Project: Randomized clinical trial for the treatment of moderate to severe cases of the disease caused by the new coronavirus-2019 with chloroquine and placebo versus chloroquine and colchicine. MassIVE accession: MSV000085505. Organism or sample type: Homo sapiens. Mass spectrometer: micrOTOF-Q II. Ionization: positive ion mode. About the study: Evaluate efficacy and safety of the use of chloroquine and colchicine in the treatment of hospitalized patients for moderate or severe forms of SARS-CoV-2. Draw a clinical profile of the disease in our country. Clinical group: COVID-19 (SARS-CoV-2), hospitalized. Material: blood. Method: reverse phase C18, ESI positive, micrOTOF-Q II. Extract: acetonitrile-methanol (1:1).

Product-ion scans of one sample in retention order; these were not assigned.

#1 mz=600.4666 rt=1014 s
**Strong (> 50 %)** 415.259 416.257
**Medium (15–50 %)** 256.011 269.974 309.188 364.933 368.972 372.237 447.472 538.074 585.489
**Weak (≤ 15 %)** 88.932 282.969 283.161 300.918 327.771 352.214 414.927 416.014 416.670 419.070 421.817 458.879 476.078 483.867 488.222 489.896 494.152 500.258 557.031 557.309 559.218 581.238 583.351 584.415 596.793

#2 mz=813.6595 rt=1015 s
**Strong (> 50 %)** 813.656
**Medium (15–50 %)** 124.994 184.076 280.984 362.280 366.156 502.318 504.301 611.577 628.545 640.709 641.890 730.214 786.656 787.662 792.204 808.572
**Weak (≤ 15 %)** 62.999 317.909 334.052 424.310 443.133 461.824 525.375 555.339 570.969 642.878 672.949 724.848 728.104 755.040 771.482 788.678 796.669 806.604 811.594

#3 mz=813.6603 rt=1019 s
**Strong (> 50 %)** 95.084 104.105 125.000 337.160 502.327 628.540 629.543 795.673
**Medium (15–50 %)** 184.070 282.009 334.686 356.841 373.017 393.169 411.113 504.340 506.419 531.366 563.296 584.061 591.289 599.318 603.526 604.439 608.556 626.076 626.522 663.057 673.359 680.297 722.447 755.516 777.267 788.134 795.875 796.437

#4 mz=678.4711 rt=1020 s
**Strong (> 50 %)** 678.470
**Medium (15–50 %)** 676.460
**Weak (≤ 15 %)** 86.089 104.103 110.094 125.011 166.072 184.081 284.026 285.087 287.077 318.322 320.876 345.993 409.295 412.231 417.053 453.259 465.269 533.431 535.429 541.855 558.751 561.874 572.145 592.375 614.277 618.067 619.111 620.225 633.901 658.084 658.567 675.452 676.213 676.645

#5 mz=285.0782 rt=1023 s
**Strong (> 50 %)** 285.076
**Weak (≤ 15 %)** 95.075 104.047 114.964 117.059 125.018 147.069 257.084

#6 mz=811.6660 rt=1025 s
**Strong (> 50 %)** 811.668
**Medium (15–50 %)** 109.101 124.996 184.066 506.379 627.505
**Weak (≤ 15 %)** 117.002 277.998 311.290 338.119 348.322 381.079 421.042 469.248 477.348 483.068 502.335 503.322 504.356 507.349 520.184 522.216 546.336 627.649 629.277 654.152 662.244 699.364 710.434 746.176 754.944 778.444 796.666 806.583 808.334 809.273

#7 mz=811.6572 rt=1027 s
**Strong (> 50 %)** 811.651
**Medium (15–50 %)** 125.002 184.077 502.325
**Weak (≤ 15 %)** 91.046 104.097 119.086 185.080 311.994 337.151 342.014 504.340 505.344 506.371 529.834 540.211 607.157 628.526 629.551 630.687 637.232 684.017 698.275 698.902 715.169 721.385 752.566 752.884 768.328 785.576 786.583 788.661 807.569 808.600 809.136 810.019

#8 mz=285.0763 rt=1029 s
**Strong (> 50 %)** 285.076
**Weak (≤ 15 %)** 99.076 104.045 141.121 152.996 159.018 184.984 252.982 255.073 256.933 258.314 259.080 278.159 283.093

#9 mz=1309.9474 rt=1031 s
**Strong (> 50 %)** 524.369
**Medium (15–50 %)** 525.372 784.578 786.599 787.597 1309.958
**Weak (≤ 15 %)** 104.105 506.364 526.374 785.580 788.609 1307.930

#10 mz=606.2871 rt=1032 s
**Strong (> 50 %)** 322.017 323.009 524.355
**Medium (15–50 %)** 104.102 245.941 266.013 267.995 280.256 310.032 320.003 325.031 337.174 363.044 372.902 405.215 421.329 467.361 500.177 512.153 534.263 544.871 546.340 552.414 553.297 555.272 558.268 585.251 589.301 590.284 590.456 604.415
**Weak (≤ 15 %)** 268.303 406.183 409.802 585.467 589.813

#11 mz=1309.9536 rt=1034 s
**Strong (> 50 %)** 524.367
**Medium (15–50 %)** 104.104 525.371 784.575 786.594 787.600 1309.955
**Weak (≤ 15 %)** 506.360 526.377 785.587 788.601 1307.943

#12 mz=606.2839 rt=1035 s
**Strong (> 50 %)** 322.006
**Medium (15–50 %)** 102.081 104.106 323.021 546.355
**Weak (≤ 15 %)** 65.963 120.075 262.931 311.033 320.207 325.936 332.001 334.945 362.250 368.289 371.760 385.022 409.952 453.172 456.869 458.309 465.364 507.359 541.359 552.705 561.211 561.732 576.292 603.593

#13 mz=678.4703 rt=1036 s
**Strong (> 50 %)** 676.454 678.471
**Medium (15–50 %)** 546.358
**Weak (≤ 15 %)** 104.103 124.997 160.048 184.070 279.082 296.879 323.229 324.259 335.847 341.294 346.051 376.980 385.957 394.176 395.012 423.195 441.182 441.997 466.277 487.269 502.347 506.357 524.367 535.356 546.580 547.337 578.316 623.155 644.410 650.218 662.887 675.453

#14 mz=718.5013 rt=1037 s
**Strong (> 50 %)** 716.482 718.496
**Medium (15–50 %)** 124.992
**Weak (≤ 15 %)** 98.978 104.101 115.058 184.070 255.000 328.964 355.896 406.929 446.764 502.345 507.355 524.364 534.206 546.367 619.429 631.795 635.023 641.210 653.840 655.336 701.517 715.389 716.273

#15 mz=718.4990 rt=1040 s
**Strong (> 50 %)** 716.491 718.494
**Weak (≤ 15 %)** 86.093 104.106 124.992 184.070 282.136 341.042 341.304 364.877 425.913 431.967 440.975 461.768 575.506 614.959 633.805 636.328 651.014 651.235 698.247 716.710

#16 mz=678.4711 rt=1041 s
**Strong (> 50 %)** 678.469
**Medium (15–50 %)** 676.447
**Weak (≤ 15 %)** 98.980 104.104 105.105 124.989 184.084 186.135 272.007 321.883 361.270 381.836 408.818 443.289 487.287 488.250 514.970 518.433 523.229 535.378 546.323 547.340 556.811 603.573 604.288 612.629 623.942 632.861 646.295 660.411 663.201 665.805 673.756 676.275

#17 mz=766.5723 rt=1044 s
**Strong (> 50 %)** 766.567
**Medium (15–50 %)** 104.106
**Weak (≤ 15 %)** 57.906 86.089 97.094 273.970 288.094 291.100 330.398 405.210 441.260 502.343 524.391 525.369 526.356 526.705 530.778 546.361 548.549 601.049 612.398 626.483 627.535 628.200 628.524 628.684 657.627 710.606 717.992 733.432 747.363 751.589 763.609 763.845 764.176 764.305

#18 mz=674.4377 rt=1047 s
**Strong (> 50 %)** 674.437
**Weak (≤ 15 %)** 86.089 104.105 124.995 126.004 184.072 212.926 263.211 263.877 267.832 276.989 279.070 291.326 320.196 358.199 362.003 392.031 413.296 426.175 459.267 466.082 495.061 510.923 514.898 518.630 530.887 547.361 574.865 589.386 591.000 595.286 611.847 614.950 659.222 667.249 672.293

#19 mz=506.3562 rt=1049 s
**Strong (> 50 %)** 95.078 365.289 367.293
**Medium (15–50 %)** 97.072 98.968 265.975 319.271 324.877 366.252 368.295 380.753 387.943 388.922 419.113 422.065 426.925 440.888 454.846 480.904 503.897 504.322
**Weak (≤ 15 %)** 99.089 323.981 324.685 367.697

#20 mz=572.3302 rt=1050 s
**Strong (> 50 %)** 572.328
**Medium (15–50 %)** 104.097 124.998 267.963 338.202 386.796 388.300 403.880 512.237
**Weak (≤ 15 %)** 102.101 206.122 284.783 285.078 309.888 310.932 325.293 337.198 340.250 346.825 392.674 403.680 418.142 421.964 422.115 428.835 447.943 493.036 508.948 519.418 526.906 534.716 544.291 544.872 556.241

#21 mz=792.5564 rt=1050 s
**Strong (> 50 %)** 651.523 652.529 792.561
**Medium (15–50 %)** 653.557
**Weak (≤ 15 %)** 91.051 109.104 251.743 284.998 298.952 303.100 310.806 343.312 355.284 376.668 400.052 482.324 490.834 509.280 567.753 610.534 619.869 621.262 654.527 656.271 692.852 699.832 712.751 720.442 728.343 770.346 776.332 779.514 780.530 783.567 784.574 786.597

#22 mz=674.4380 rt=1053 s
**Strong (> 50 %)** 674.435
**Medium (15–50 %)** 124.995
**Weak (≤ 15 %)** 110.095 118.971 183.997 288.977 290.886 346.009 348.990 364.006 392.233 405.271 412.209 414.254 415.505 442.863 491.379 522.728 539.719 555.833 570.978 577.389 589.086 608.830 620.246 621.910 659.538 670.718 672.309 672.562

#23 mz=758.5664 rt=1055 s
**Strong (> 50 %)** 758.567
**Medium (15–50 %)** 756.548
**Weak (≤ 15 %)** 104.104 124.997 184.074

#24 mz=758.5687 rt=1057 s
**Strong (> 50 %)** 758.565
**Medium (15–50 %)** 756.560
**Weak (≤ 15 %)** 86.106 104.113 124.996 184.072 394.188 503.330 754.528

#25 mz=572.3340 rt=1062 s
**Strong (> 50 %)** 572.333
**Medium (15–50 %)** 98.986 124.990 264.877 371.223 372.235 392.245 395.921 433.991 448.061 450.085 460.388 484.858 511.871 530.370
**Weak (≤ 15 %)** 104.932 185.078 275.997 300.819 320.961 378.236 416.853 435.883 450.934 451.418 486.694 490.004 509.986 534.182 549.424 549.954 550.213 556.196 556.405

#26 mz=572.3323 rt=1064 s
**Strong (> 50 %)** 572.328
**Medium (15–50 %)** 98.979 125.000 488.842 570.440
**Weak (≤ 15 %)** 107.044 127.008 204.124 264.975 345.983 359.996 363.125 365.160 366.207 391.895 411.857 416.484 433.978 436.876 444.978 451.106 458.273 461.979 468.659 478.315 491.044 500.717 504.028 505.331 505.886 505.973 513.329 547.258 551.069 553.915 556.246

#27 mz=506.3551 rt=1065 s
**Strong (> 50 %)** 365.262 367.292 506.358
**Medium (15–50 %)** 104.025 313.179 337.238 366.259 368.286 372.154 373.937 380.903 409.008 412.981 429.072 447.777 452.439 458.837 463.890 503.964 504.434
**Weak (≤ 15 %)** 298.012 365.140 440.863 469.511

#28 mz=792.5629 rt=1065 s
**Strong (> 50 %)** 651.527 652.546
**Medium (15–50 %)** 653.557 707.385 743.065 780.546 784.542
**Weak (≤ 15 %)** 93.059 124.994 136.061 270.023 284.988 327.858 361.010 388.247 413.964 465.235 482.326 500.239 554.972 593.365 593.546 600.869 612.639 653.708 668.260 684.885 696.691 698.809 700.842 709.346 741.924 775.563 781.329 785.546 787.420

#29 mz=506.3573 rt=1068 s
**Strong (> 50 %)** 104.109 295.176 365.270 367.267 398.088 433.288 476.449 506.364
**Medium (15–50 %)** 104.033 117.985 204.986 221.804 290.937 307.283 309.895 318.223 375.007 398.273 423.896 428.687 458.204 460.802 484.076 491.341
**Weak (≤ 15 %)** 214.838 299.974 366.372 377.188 379.999 386.718 428.189

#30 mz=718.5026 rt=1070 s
**Strong (> 50 %)** 718.494
**Medium (15–50 %)** 716.487
**Weak (≤ 15 %)** 104.100 125.000 184.072 185.071 268.002 285.946 434.257 457.189 472.276 489.236 518.323 546.348 549.595 557.850 558.265 577.546 611.306 622.125 625.810 629.990 632.782 658.212 672.867 689.805 714.073 714.718 714.930 716.730

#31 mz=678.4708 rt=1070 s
**Strong (> 50 %)** 676.447 678.463
**Weak (≤ 15 %)** 98.978 124.997 302.015 343.843 394.295 401.134 582.307 584.328 636.421 641.185 675.476 675.993

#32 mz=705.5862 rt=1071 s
**Strong (> 50 %)** 705.580
**Medium (15–50 %)** 503.310 703.542
**Weak (≤ 15 %)** 104.103 110.894 124.993 184.071 191.905 319.235 322.996 331.013 339.339 354.713 366.782 416.239 425.839 504.027 504.302 511.689 512.194 526.057 529.673 530.938 562.561 563.498 583.338 615.060 623.904 685.612 699.806 700.734 701.816 701.986 702.504 702.906 703.928

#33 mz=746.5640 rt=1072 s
**Strong (> 50 %)** 603.520 746.563
**Medium (15–50 %)** 547.335 548.340 604.521 744.562
**Weak (≤ 15 %)** 125.003 133.092 184.058 285.086 314.937 331.951 341.293 343.105 364.255 379.920 388.914 429.893 467.068 490.773 524.404 549.346 568.279 586.056 592.858 605.564 609.495 652.627 679.839 682.392 687.038 729.534 730.527 732.623 743.233 744.847

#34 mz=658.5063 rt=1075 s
**Strong (> 50 %)** 459.274 658.502
**Medium (15–50 %)** 460.286
**Weak (≤ 15 %)** 104.100 105.067 124.992 133.074 308.292 310.184 327.192 445.858 458.893 467.918 477.324 484.253 611.777 617.214 641.456

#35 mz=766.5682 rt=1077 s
**Strong (> 50 %)** 766.570
**Weak (≤ 15 %)** 98.977 109.099 124.993 163.017 308.307 372.687 395.928 423.285 429.027 449.307 468.305 522.228 526.303 547.641 571.211 584.375 600.970 624.489 625.517 627.741 628.532 629.585 633.465 649.143 650.221 679.571 701.449 702.545 728.518 731.402 740.452 744.369 763.525 764.445 764.600

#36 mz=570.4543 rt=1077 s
**Strong (> 50 %)** 371.229
**Medium (15–50 %)** 124.997 372.225 570.446
**Weak (≤ 15 %)** 105.065 134.115 144.103 271.261 283.168 297.158 326.061 371.382 373.358 374.221 384.223 388.994 415.706 441.290 502.347 519.158 555.402

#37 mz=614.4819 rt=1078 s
**Strong (> 50 %)** 415.250 614.483
**Medium (15–50 %)** 337.271 416.255
**Weak (≤ 15 %)** 98.976 105.064 133.957 134.082 263.230 284.201 289.014 296.126 310.129 331.977 338.281 342.039 369.987 398.327 404.924 415.380 417.242 425.282 449.878 455.118 456.866 506.378 513.823 533.014 550.104 559.820 561.270 564.125 570.030

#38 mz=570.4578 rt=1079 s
**Strong (> 50 %)** 371.227
**Medium (15–50 %)** 372.227 553.417 570.451
**Weak (≤ 15 %)** 104.102 133.073 287.876 314.950 327.196 338.050 353.232 357.313 364.979 371.813 389.266 436.936 489.149 526.829 530.303 537.300 553.586

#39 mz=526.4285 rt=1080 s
**Strong (> 50 %)** 327.200
**Medium (15–50 %)** 524.356
**Weak (≤ 15 %)** 97.095 104.113 133.092 134.010 283.214 328.211 401.264 459.034 473.372 495.849 509.013 509.412

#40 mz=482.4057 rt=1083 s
**Strong (> 50 %)** 283.174
**Medium (15–50 %)** 341.255 342.397
**Weak (≤ 15 %)** 109.066 275.194 284.197 297.232 307.273 309.928 310.993 318.221 323.053 327.145 396.108 398.181 414.377 416.171 427.296 429.322 431.325 434.134 439.214 447.331 464.924 468.315
